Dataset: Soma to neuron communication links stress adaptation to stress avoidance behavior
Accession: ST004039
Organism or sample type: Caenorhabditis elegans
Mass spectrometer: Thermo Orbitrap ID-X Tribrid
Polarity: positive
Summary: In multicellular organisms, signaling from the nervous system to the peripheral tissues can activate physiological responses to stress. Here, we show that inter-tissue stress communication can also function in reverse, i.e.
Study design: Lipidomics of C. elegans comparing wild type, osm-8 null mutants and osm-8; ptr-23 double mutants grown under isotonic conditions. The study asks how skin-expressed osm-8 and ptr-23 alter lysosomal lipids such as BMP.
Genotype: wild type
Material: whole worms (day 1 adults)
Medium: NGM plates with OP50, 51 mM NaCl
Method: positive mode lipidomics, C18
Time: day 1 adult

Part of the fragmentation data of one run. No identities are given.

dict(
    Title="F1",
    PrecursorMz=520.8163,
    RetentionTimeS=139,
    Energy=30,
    ions=[(184.0731, 100), (185.0764, 5), (86.0963, 3), (216.1224, 2)]
)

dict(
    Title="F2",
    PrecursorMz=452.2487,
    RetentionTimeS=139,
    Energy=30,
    ions=[(311.2574, 100), (123.0811, 33), (184.0744, 31), (74.0905, 23), (263.8331, 23), (88.1121, 20), (306.3834, 19), (339.8090, 18), (170.1994, 18), (50.9698, 17)]
)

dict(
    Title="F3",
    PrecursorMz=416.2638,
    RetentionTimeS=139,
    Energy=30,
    ions=[(119.0855, 100), (120.0888, 62), (88.1118, 56), (74.0969, 41), (184.0736, 40), (102.1278, 30), (332.6975, 28)]
)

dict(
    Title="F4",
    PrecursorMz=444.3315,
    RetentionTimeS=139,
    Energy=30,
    ions=[(88.1123, 100), (231.2734, 51), (240.8199, 46), (427.1794, 40)]
)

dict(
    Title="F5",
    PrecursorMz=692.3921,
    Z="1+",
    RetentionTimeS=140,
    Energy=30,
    ions=[(184.0731, 100), (86.0964, 2)]
)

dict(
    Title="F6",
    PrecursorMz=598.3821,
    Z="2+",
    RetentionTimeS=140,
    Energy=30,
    ions=[(598.3839, 100), (246.1337, 53), (375.7670, 30), (476.3177, 29), (476.8182, 21), (184.1707, 18), (202.1078, 16), (447.7880, 15), (334.7265, 15), (868.5551, 14), (548.8408, 14), (426.2745, 14), (485.2848, 11), (406.2579, 11), (325.7202, 10), (585.3766, 9), (184.0727, 9), (532.4445, 8), (250.0376, 7), (246.2798, 7), (285.1836, 7), (202.8291, 7), (326.4045, 6)]
)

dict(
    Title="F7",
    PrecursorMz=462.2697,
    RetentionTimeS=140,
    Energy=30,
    ions=[(185.1299, 100), (88.1116, 72), (97.0646, 68), (186.1271, 62), (369.3894, 60), (97.9519, 57), (143.8434, 57), (147.8777, 56), (299.2588, 56), (299.3271, 52), (352.7955, 48)]
)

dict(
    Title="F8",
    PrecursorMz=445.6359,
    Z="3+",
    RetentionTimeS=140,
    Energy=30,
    ions=[(334.7261, 100), (445.6368, 82), (576.8674, 51), (576.3723, 47), (202.1079, 44), (585.3729, 44), (335.2332, 32), (586.3782, 26), (1325.0514, 23), (468.3640, 22), (387.5325, 21), (745.1688, 19), (567.3453, 19)]
)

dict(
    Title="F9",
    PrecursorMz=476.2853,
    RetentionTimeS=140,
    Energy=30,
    ions=[(364.1715, 100), (88.1121, 88), (99.0441, 83), (219.7504, 70), (59.9359, 67)]
)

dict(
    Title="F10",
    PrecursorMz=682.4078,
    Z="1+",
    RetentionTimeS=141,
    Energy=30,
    ions=[(184.0731, 100), (86.0964, 3)]
)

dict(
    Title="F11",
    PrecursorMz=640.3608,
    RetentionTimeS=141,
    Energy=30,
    ions=[(184.0730, 100), (640.3652, 4), (86.0963, 3), (457.2984, 3), (421.4701, 2), (75.0573, 2), (402.7282, 2)]
)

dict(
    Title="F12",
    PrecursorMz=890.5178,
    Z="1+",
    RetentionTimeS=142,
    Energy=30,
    ions=[(184.0731, 100), (185.0771, 4), (124.9999, 3), (890.5266, 2)]
)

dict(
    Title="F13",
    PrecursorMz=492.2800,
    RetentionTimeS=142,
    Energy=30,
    ions=[(363.1713, 100), (64.2413, 58), (247.7177, 51), (243.2322, 48), (88.5421, 48)]
)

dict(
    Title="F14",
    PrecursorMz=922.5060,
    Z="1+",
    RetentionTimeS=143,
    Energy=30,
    ions=[(184.0731, 100), (124.9996, 2)]
)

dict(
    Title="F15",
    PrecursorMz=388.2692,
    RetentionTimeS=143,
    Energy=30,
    ions=[(88.1121, 100), (269.2470, 62), (184.0732, 41), (97.0646, 35), (113.0597, 32), (111.0798, 31), (102.8866, 30), (56.9094, 28), (226.0370, 27)]
)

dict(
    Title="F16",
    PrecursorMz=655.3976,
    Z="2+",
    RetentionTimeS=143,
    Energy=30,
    ions=[(655.3932, 100), (216.1221, 58), (184.0736, 57), (548.3414, 31), (548.8408, 20), (202.1076, 16), (463.7632, 13), (1126.6219, 13), (1012.5993, 12), (184.1696, 12), (385.2712, 10), (1075.7025, 10), (629.3288, 10), (159.0655, 10), (448.2897, 9), (258.1483, 9)]
)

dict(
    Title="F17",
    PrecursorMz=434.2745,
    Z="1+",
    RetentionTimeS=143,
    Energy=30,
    ions=[(97.0649, 100), (88.1121, 94), (105.9787, 76), (370.4551, 69), (179.7861, 69), (99.0339, 68), (58.0653, 66)]
)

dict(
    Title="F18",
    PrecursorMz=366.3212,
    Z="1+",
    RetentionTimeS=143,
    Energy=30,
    ions=[(85.1011, 100), (184.0739, 97), (71.0857, 93), (151.0971, 46), (177.8416, 32), (70.9919, 30), (277.2887, 29)]
)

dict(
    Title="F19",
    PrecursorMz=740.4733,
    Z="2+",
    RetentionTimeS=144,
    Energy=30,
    ions=[(740.4720, 100), (184.0730, 98), (184.1705, 48), (1295.7690, 25), (589.3864, 24), (689.9244, 17), (1012.5958, 17), (630.3179, 16), (447.7883, 14), (202.1091, 14), (1133.1726, 14), (166.1592, 13), (285.1818, 13), (302.1961, 13), (424.5740, 12), (161.4827, 12), (285.7706, 12), (414.2917, 11)]
)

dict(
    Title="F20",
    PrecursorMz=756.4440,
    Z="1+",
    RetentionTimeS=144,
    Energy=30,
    ions=[(184.0732, 100), (86.0963, 4), (756.4378, 4), (430.6893, 3), (133.9878, 3), (229.2135, 3), (101.8761, 3), (142.0055, 2)]
)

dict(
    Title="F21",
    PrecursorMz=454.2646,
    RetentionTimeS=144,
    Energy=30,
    ions=[(71.0853, 100), (133.0861, 78), (85.1012, 71), (89.0597, 64), (57.0699, 49), (239.1513, 39), (88.1118, 39), (83.0853, 34)]
)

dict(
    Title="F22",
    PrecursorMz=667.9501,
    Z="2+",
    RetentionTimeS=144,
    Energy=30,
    ions=[(667.9514, 100), (184.0730, 72), (1151.7334, 30), (517.3558, 19), (1152.7336, 18), (385.2692, 15), (476.3186, 14), (202.1067, 13), (375.7706, 11), (284.1852, 9), (868.5596, 9), (517.8627, 8), (467.3511, 7), (184.1703, 6), (302.1968, 5), (576.3693, 5), (285.1818, 5), (567.3699, 5), (869.5547, 5), (376.2679, 5), (768.4736, 5), (334.7283, 5), (576.8655, 4), (850.5400, 4), (166.1593, 4), (485.2857, 4), (585.3807, 4), (769.4683, 3)]
)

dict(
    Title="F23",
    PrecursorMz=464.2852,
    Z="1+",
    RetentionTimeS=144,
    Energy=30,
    ions=[(88.1123, 100), (123.0801, 82), (152.8265, 76), (99.0438, 75), (144.9105, 75), (244.1080, 66)]
)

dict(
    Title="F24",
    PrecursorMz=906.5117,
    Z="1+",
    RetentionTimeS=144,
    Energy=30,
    ions=[(184.0731, 100), (185.0769, 3), (104.1065, 3)]
)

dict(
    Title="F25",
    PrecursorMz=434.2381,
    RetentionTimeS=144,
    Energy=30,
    ions=[(88.1120, 100), (97.0645, 57), (74.0963, 54), (95.0850, 41), (99.0441, 39), (222.7428, 36)]
)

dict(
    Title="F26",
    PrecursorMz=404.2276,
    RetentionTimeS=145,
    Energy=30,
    ions=[(88.1121, 100), (101.0597, 54), (374.7632, 51), (99.0434, 47), (226.7913, 43), (51.9145, 37), (97.0646, 36), (97.9538, 35), (118.9265, 32)]
)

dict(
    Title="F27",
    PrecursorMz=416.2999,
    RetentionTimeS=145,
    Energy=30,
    ions=[(88.1120, 100), (119.0861, 80), (184.0731, 69), (120.0890, 68), (416.3045, 50), (260.1289, 34), (62.8988, 33)]
)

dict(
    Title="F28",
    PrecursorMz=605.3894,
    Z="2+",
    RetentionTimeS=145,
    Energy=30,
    ions=[(184.0729, 100), (605.3945, 82), (216.1235, 38), (498.3300, 18), (184.1697, 16), (372.6874, 14), (498.8397, 13), (130.4681, 12), (229.8493, 12), (1031.7689, 12), (930.7629, 11), (568.4188, 10)]
)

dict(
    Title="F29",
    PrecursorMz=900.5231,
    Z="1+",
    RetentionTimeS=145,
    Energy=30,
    ions=[(184.0731, 100), (185.0771, 4), (892.9709, 4), (900.5137, 4), (626.6531, 3), (435.3826, 3)]
)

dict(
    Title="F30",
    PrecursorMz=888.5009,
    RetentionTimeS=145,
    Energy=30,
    ions=[(184.0731, 100), (184.0521, 5), (124.9996, 3), (705.4343, 3), (888.5033, 2), (271.2352, 2), (104.1068, 2)]
)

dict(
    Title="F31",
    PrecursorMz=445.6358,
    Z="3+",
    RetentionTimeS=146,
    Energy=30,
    ions=[(576.3693, 100), (585.3793, 97), (445.6369, 89), (334.7284, 84), (202.1073, 55), (576.8714, 48), (335.2291, 44), (485.2824, 42), (476.3198, 33), (577.3644, 32), (387.2512, 27), (234.6768, 26), (285.5253, 25), (285.5660, 24)]
)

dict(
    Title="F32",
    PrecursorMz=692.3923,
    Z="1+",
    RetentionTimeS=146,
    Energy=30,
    ions=[(184.0731, 100), (692.3920, 5), (86.0961, 2), (519.2697, 2)]
)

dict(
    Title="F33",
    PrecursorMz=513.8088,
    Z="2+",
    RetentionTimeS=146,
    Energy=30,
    ions=[(216.1221, 100), (513.8093, 77), (246.1337, 73), (123.1163, 59), (391.7420, 49), (284.6836, 48), (202.1081, 41), (406.7489, 39), (729.4210, 34), (485.2865, 29), (699.4056, 23), (392.2468, 22), (407.2519, 13), (284.1856, 12), (291.1930, 12), (247.1387, 12), (306.1972, 12), (285.1823, 12), (222.4888, 10), (842.1851, 10), (124.4205, 9), (559.9274, 9), (168.8023, 9)]
)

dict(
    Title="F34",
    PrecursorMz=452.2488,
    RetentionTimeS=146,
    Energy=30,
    ions=[(74.0964, 100), (65.4847, 91), (168.6110, 89), (175.4633, 85), (97.0647, 75), (58.5038, 75)]
)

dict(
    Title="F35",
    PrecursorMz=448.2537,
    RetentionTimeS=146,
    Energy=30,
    ions=[(88.1121, 100), (97.0648, 37), (241.0492, 31), (260.5986, 30), (95.8377, 25)]
)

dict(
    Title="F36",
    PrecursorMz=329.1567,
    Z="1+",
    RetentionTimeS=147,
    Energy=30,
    ions=[(329.1575, 100), (315.9381, 93), (187.7721, 90), (204.9556, 90), (154.8883, 90), (292.9634, 85), (218.1197, 83), (99.8947, 83), (112.8405, 82), (65.9804, 80), (71.9917, 80), (122.9096, 79), (61.0557, 78), (77.8776, 78), (291.0827, 77), (278.0059, 76), (179.8096, 76), (118.9246, 75), (243.8579, 75), (153.8823, 75), (175.2248, 75), (119.9524, 74), (166.9725, 74), (135.9593, 73), (123.0794, 72), (218.0112, 72), (156.9500, 68), (240.9453, 67)]
)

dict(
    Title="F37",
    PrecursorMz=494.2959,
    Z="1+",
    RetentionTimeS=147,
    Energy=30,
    ions=[(184.0732, 100), (167.1078, 59), (177.1059, 55), (199.0374, 55)]
)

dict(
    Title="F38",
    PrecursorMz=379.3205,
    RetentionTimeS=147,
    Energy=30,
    ions=[(184.0733, 100), (97.0654, 47), (99.0438, 38), (101.0590, 37), (191.9510, 32), (198.2106, 28)]
)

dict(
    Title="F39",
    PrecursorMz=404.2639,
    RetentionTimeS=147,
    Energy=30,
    ions=[(88.1120, 100), (99.0443, 55), (97.0642, 53), (123.0805, 45), (66.0372, 42), (184.0726, 40), (92.0981, 37), (167.0703, 37)]
)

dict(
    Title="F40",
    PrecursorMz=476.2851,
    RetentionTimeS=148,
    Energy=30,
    ions=[(375.2631, 100), (233.1540, 76), (216.1705, 51), (298.2032, 38), (115.1233, 38), (59.0601, 34), (116.0709, 34), (326.9943, 33), (373.3226, 29), (318.7759, 29)]
)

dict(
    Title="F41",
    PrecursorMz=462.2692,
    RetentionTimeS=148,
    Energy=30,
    ions=[(88.1118, 100), (102.1272, 95), (113.0596, 75), (97.0648, 70), (419.2094, 60), (234.9931, 59), (383.0955, 57), (96.9829, 53), (123.9516, 50)]
)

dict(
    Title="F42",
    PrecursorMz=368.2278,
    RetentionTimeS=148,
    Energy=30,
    ions=[(184.0737, 100), (109.1007, 63), (84.8888, 52), (327.0805, 50), (346.0746, 44)]
)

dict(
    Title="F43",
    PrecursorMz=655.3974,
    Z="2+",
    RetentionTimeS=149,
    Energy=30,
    ions=[(655.3978, 100), (216.1227, 39), (184.0729, 38), (202.1078, 26), (548.3386, 19), (360.1662, 19), (476.3205, 18), (184.1698, 16), (447.7885, 11), (548.8293, 11), (476.8177, 10), (334.7268, 10), (406.7468, 10), (375.7667, 9), (285.1817, 9), (166.1584, 8), (1127.6246, 8), (298.2007, 8), (1126.6394, 8), (346.1499, 7), (505.3071, 7), (1012.5930, 7), (159.0651, 7), (290.7676, 6)]
)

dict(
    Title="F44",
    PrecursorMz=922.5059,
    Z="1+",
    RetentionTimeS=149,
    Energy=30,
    ions=[(184.0729, 100), (185.0770, 2)]
)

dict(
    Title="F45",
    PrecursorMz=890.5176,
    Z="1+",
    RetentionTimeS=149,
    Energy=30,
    ions=[(184.0732, 100), (890.5153, 4), (185.0767, 3), (124.9998, 3)]
)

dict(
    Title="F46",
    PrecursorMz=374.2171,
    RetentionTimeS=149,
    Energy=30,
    ions=[(88.1121, 100), (184.0708, 70), (111.0795, 66), (83.0857, 64), (109.0643, 63), (113.0592, 60), (81.0709, 59), (123.1159, 59), (169.0850, 57)]
)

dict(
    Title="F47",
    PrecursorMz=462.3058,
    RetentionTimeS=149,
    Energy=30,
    ions=[(419.2168, 100), (102.1274, 78), (88.1119, 73), (101.0590, 50), (97.0645, 49), (99.0435, 44), (111.0802, 42), (102.0907, 41), (58.8974, 39)]
)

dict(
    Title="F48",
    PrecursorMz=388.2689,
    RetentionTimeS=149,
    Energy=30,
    ions=[(88.1121, 100), (97.0646, 49), (184.0739, 33), (151.8451, 26), (145.9725, 26)]
)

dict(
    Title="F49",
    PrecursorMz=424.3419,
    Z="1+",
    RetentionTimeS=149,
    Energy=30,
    ions=[(424.3443, 100), (85.0284, 89), (136.1546, 62), (54.0824, 60), (354.8099, 56), (123.0804, 54), (351.0039, 52)]
)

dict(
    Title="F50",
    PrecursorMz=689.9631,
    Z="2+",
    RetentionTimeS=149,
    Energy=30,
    ions=[(184.0730, 100), (689.9688, 97), (184.1690, 23), (539.3745, 22), (1196.7753, 16), (336.0769, 14), (498.3304, 13), (1255.5944, 13), (285.1799, 12), (375.9355, 11), (1112.8365, 11), (202.2620, 10), (302.2005, 10)]
)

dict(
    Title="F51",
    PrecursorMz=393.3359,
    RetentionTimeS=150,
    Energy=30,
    ions=[(85.1008, 100), (71.0854, 82), (393.3328, 62), (141.8306, 50), (158.9356, 49), (238.8430, 47)]
)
